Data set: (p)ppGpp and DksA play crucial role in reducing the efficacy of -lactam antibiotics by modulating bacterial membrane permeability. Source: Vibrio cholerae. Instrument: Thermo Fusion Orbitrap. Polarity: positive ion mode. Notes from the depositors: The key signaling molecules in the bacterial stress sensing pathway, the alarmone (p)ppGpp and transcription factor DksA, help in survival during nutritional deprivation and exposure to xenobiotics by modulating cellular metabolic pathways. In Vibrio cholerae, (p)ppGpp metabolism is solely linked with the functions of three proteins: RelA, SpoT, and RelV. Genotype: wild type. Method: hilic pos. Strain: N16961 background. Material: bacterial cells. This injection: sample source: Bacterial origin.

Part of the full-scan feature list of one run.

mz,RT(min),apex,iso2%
97.065,13.31,6.2e3,-
544.656,13.37,6.0e3,-
537.166,13.40,8.5e3,-
170.129,13.40,8.4e3,-
572.677,13.43,6.1e3,-
97.040,13.43,6.0e3,-
79.054,13.46,6.4e3,-
221.138,13.49,8.8e3,-
392.652,13.49,7.2e3,-
75.100,13.49,6.1e3,-
212.842,13.52,7.7e3,-
290.277,13.52,7.0e3,-
488.551,13.52,6.7e3,-
179.064,13.52,6.1e3,-
173.117,13.55,6.9e3,-
128.107,13.55,6.5e3,-
181.028,13.58,5.8e4,-
195.123,13.58,1.5e4,-
171.102,13.64,6.8e3,-
238.165,13.66,5.9e3,-
283.225,13.72,7.9e3,-
297.240,13.72,7.5e3,-
444.405,13.75,7.7e3,-
110.071,13.84,6.7e3,-
472.577,13.87,8.4e3,-
306.264,13.87,5.9e3,-
536.603,13.90,6.3e3,-
162.076,13.90,6.1e3,-
201.026,13.96,7.5e3,-
199.192,13.99,1.1e4,-
374.744,14.05,6.3e3,-
132.150,14.08,6.2e3,-
346.741,14.11,6.6e3,-
159.113,14.14,2.5e4,-
145.134,14.14,2.4e4,-
129.102,14.14,2.0e4,-
276.253,14.14,1.1e4,-
290.269,14.14,1.1e4,-
145.097,14.14,8.8e3,-
89.071,14.14,7.8e3,-
306.264,14.14,7.1e3,-
239.149,14.14,6.4e3,-
191.128,14.14,6.0e3,-
306.243,14.17,6.2e3,-
181.122,14.17,6.0e3,-
406.744,14.20,6.5e3,-
195.123,14.26,1.4e4,-
166.107,14.26,6.2e3,-
394.347,14.29,6.5e3,-
127.050,14.29,6.4e3,-
570.680,14.32,7.9e3,-
212.842,14.32,6.4e3,-
165.051,14.35,4.3e4,-
270.885,14.35,8.3e3,-
378.681,14.37,6.4e3,-
199.169,14.43,5.7e4,-
199.039,14.46,1.4e4,-
175.163,14.46,1.1e4,-
278.956,14.46,8.9e3,-
126.091,14.46,7.2e3,-
284.805,14.46,6.5e3,-
344.743,14.46,6.3e3,-
122.097,14.49,6.2e3,-
137.046,14.52,7.4e3,-
75.100,14.52,6.0e3,-
71.086,14.55,1.6e4,-
306.740,14.55,6.3e3,-
252.919,14.55,6.3e3,-
378.675,14.58,6.8e3,-
180.872,14.61,6.3e3,-
368.862,14.61,6.2e3,-
253.216,14.61,6.1e3,-
86.097,14.64,7.5e3,-
248.186,14.64,6.2e3,-
277.265,14.67,2.3e4,-
114.055,14.67,6.0e3,-
101.071,14.70,7.3e3,-
99.055,14.70,7.2e3,-
195.123,14.73,1.4e4,-
378.681,14.73,8.2e3,-
179.064,14.73,7.6e3,-
110.071,14.73,6.9e3,-
366.725,14.73,6.3e3,-
142.086,14.76,8.5e3,-
324.711,14.76,7.6e3,-
181.122,14.76,6.0e3,-
488.551,14.76,6.0e3,-
137.065,14.79,6.1e3,-
253.180,14.79,6.1e3,-
180.978,14.82,8.5e3,-
421.322,14.85,7.9e3,-
360.709,14.85,6.2e3,-
213.207,14.88,7.1e3,-
107.086,14.88,6.7e3,-
201.026,14.91,7.7e3,-
170.118,14.91,6.6e3,-
345.087,14.94,6.6e3,-
380.707,14.97,6.2e3,-
320.840,14.97,6.1e3,-
195.123,15.00,1.4e4,-
143.082,15.00,8.0e3,-
376.788,15.00,6.3e3,-
408.741,15.00,6.0e3,-
276.253,15.05,8.3e3,-
122.089,15.05,8.3e3,-
127.087,15.05,8.1e3,-
537.166,15.05,7.2e3,-
141.005,15.05,6.9e3,-
170.129,15.05,6.5e3,-
202.056,15.05,6.3e3,-
152.071,15.05,6.2e3,-
164.136,15.11,1.4e4,-
299.258,15.17,8.3e3,-
181.122,15.17,6.1e3,-
136.105,15.20,1.2e4,-
116.053,15.20,6.4e3,-
360.709,15.20,6.1e3,-
185.092,15.29,6.5e3,-
334.303,15.32,6.5e3,-
421.322,15.32,6.1e3,-
196.952,15.35,1.5e4,-
227.175,15.38,6.3e3,-
166.052,15.41,7.7e3,-
191.128,15.41,6.8e3,-
306.243,15.41,6.4e3,-
257.248,15.44,8.9e3,-
124.059,15.44,8.0e3,-
392.652,15.44,6.9e3,-
175.133,15.47,1.4e4,-
195.123,15.50,1.4e4,-
282.840,15.50,6.1e3,-
89.071,15.50,6.0e3,-
176.093,15.53,9.6e3,-
323.299,15.53,7.3e3,-
199.133,15.56,5.9e3,-
89.060,15.59,1.5e4,-
115.088,15.62,9.2e3,-
75.092,15.62,6.8e3,-
183.061,15.70,1.6e4,-
372.319,15.70,7.6e3,-
326.851,15.70,6.5e3,-
167.048,15.73,7.3e3,-
133.079,15.73,6.1e3,-
177.055,15.76,6.1e3,-
236.831,15.76,6.0e3,-
127.050,15.79,7.3e3,-
263.249,15.82,1.2e4,-
158.013,15.85,6.0e4,-
374.827,15.85,6.5e3,-
138.055,15.88,7.8e3,-
457.272,15.88,7.5e3,-
274.246,15.88,6.0e3,-
294.929,15.91,2.4e4,-
125.060,15.91,6.5e3,-
297.240,15.91,6.1e3,-
176.093,15.97,8.8e3,-
213.149,16.00,6.9e3,-
200.894,16.00,6.8e3,-
366.725,16.00,6.0e3,-
158.922,16.03,7.7e3,-
286.238,16.09,8.9e3,-
176.023,16.12,1.2e4,-
96.045,16.15,9.4e3,-
170.129,16.15,6.0e3,-
546.653,16.18,6.0e3,-
181.122,16.21,6.7e3,-
436.647,16.21,6.1e3,-
372.830,16.21,5.9e3,-
410.720,16.24,6.7e3,-
537.166,16.24,6.7e3,-
202.144,16.24,6.3e3,-
158.081,16.27,7.2e3,-
276.253,16.30,7.6e3,-
211.169,16.30,6.9e3,-
289.141,16.30,6.1e3,-
195.123,16.33,1.4e4,-
269.211,16.33,9.4e3,-
217.107,16.36,2.6e4,-
102.055,16.36,1.2e4,-
176.093,16.36,7.7e3,-
137.107,16.36,7.5e3,-
270.810,16.36,7.0e3,-
69.045,16.38,8.2e3,-
392.652,16.41,7.0e3,-
283.225,16.41,6.2e3,-
142.035,16.44,2.1e4,-
378.681,16.44,6.5e3,-
172.097,16.47,6.1e3,-
444.405,16.53,6.2e3,-
176.092,16.56,6.6e3,-
98.975,16.60,1.8e4,-
190.107,16.60,7.5e3,-
276.253,16.60,6.8e3,-
420.319,16.65,3.7e4,-
195.123,16.65,1.5e4,-
179.064,16.65,6.1e3,-
155.143,16.71,1.1e4,-
684.203,16.71,6.2e3,-
466.149,16.74,6.7e3,-
278.952,16.77,1.9e4,-
